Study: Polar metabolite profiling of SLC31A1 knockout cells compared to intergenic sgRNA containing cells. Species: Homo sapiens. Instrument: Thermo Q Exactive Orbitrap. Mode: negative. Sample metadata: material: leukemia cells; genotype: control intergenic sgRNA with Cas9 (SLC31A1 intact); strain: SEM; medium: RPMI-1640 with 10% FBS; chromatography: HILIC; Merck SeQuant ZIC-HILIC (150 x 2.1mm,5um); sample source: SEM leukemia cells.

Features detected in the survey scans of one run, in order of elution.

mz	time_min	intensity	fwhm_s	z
449.861	18.07	3.0e5	21	-
203.987	18.07	3.0e5	20	-
590.815	18.07	2.5e5	15	-
400.654	18.07	2.2e5	17	-
73.978	18.07	2.0e5	10	-
99.009	18.07	1.9e5	32	-
334.733	18.07	1.8e5	21	-
182.989	18.07	1.7e5	26	-
401.370	18.09	1.9e6	16	1
526.828	18.09	1.4e6	14	-
877.713	18.09	9.5e5	14	1
970.688	18.09	6.8e5	14	-
732.095	18.09	6.3e5	13	-
950.693	18.09	6.0e5	15	-
772.250	18.09	5.0e5	11	-
480.853	18.09	4.3e5	17	-
185.976	18.09	3.6e5	23	-
860.053	18.09	3.3e5	14	-
378.886	18.09	3.3e5	18	-
813.737	18.09	3.1e5	11	-
420.864	18.09	3.1e5	11	-
468.855	18.09	2.4e5	18	-
356.904	18.09	2.0e5	22	-
272.921	18.11	2.1e6	22	-
270.942	18.11	1.3e6	22	-
758.758	18.11	9.0e5	17	1
719.266	18.11	7.8e5	13	2
560.317	18.11	5.9e5	16	2
482.871	18.11	5.3e5	18	-
237.932	18.11	4.6e5	24	-
309.951	18.11	3.5e5	21	-
895.373	18.11	3.0e5	13	-
260.952	18.11	2.9e5	24	-
156.955	18.11	2.9e5	21	-
601.806	18.11	2.4e5	14	-
749.766	18.11	2.2e5	16	-
838.396	18.11	2.1e5	17	-
225.969	18.11	2.0e5	15	-
91.638	18.11	1.8e5	20	-
692.784	18.11	1.8e5	7	-
100.219	18.11	1.7e5	18	-
376.907	18.13	9.6e5	21	-
666.282	18.13	7.0e5	14	2
983.677	18.13	4.4e5	16	-
389.877	18.13	4.0e5	13	-
124.972	18.13	3.6e5	24	-
522.863	18.13	3.0e5	17	-
211.953	18.13	2.4e5	13	-
802.744	18.15	6.8e5	18	-
838.063	18.15	4.3e5	15	-
296.919	18.15	3.4e5	21	-
402.884	18.15	3.2e5	15	-
719.099	18.15	1.9e5	11	-
228.944	18.17	5.6e5	10	-
228.923	18.17	4.4e5	8	-
167.961	18.17	3.5e5	24	-
898.210	18.17	2.2e5	15	-
416.947	18.19	2.9e5	35	-
259.984	18.19	2.7e5	25	-
732.429	18.19	2.3e5	17	-
228.948	18.19	2.2e5	14	-
438.929	18.22	3.5e5	26	-
164.978	18.22	2.8e5	26	-
673.770	18.30	2.4e5	9	-
375.869	18.32	3.8e5	10	-
746.747	18.34	3.0e5	8	-
726.751	18.34	2.8e5	6	1
779.735	18.34	2.1e5	8	-
799.731	18.34	1.9e5	8	-
200.957	18.34	1.8e5	39	-
456.834	18.36	9.6e5	12	-
408.855	18.36	5.3e5	13	-
522.806	18.36	4.9e5	12	-
355.873	18.36	4.7e5	13	1
840.706	18.36	2.8e5	10	-
620.786	18.36	2.5e5	7	-
693.765	18.36	2.1e5	8	1
567.802	18.36	1.7e5	8	-
350.870	18.38	2.2e6	12	1
416.842	18.38	1.9e6	11	1
95.986	18.38	5.0e5	6	-
628.773	18.38	4.1e5	9	1
562.800	18.38	3.2e5	10	-
734.738	18.38	2.9e5	8	1
946.671	18.38	1.9e5	8	-
284.898	18.40	2.9e5	11	-
538.779	18.42	2.5e5	9	-
644.747	18.42	2.3e5	7	-
288.896	18.42	1.8e5	12	-
424.829	18.44	1.8e5	8	1
139.976	18.46	1.0e6	7	-
366.844	18.46	9.4e5	12	1
432.816	18.46	7.8e5	11	1
472.808	18.46	3.7e5	11	-
180.932	18.46	2.2e5	13	-
161.958	18.46	1.9e5	20	-
326.852	18.48	1.4e6	13	1
200.942	18.48	3.3e5	18	-
554.755	18.48	2.2e5	8	-
182.931	18.50	1.4e6	18	-
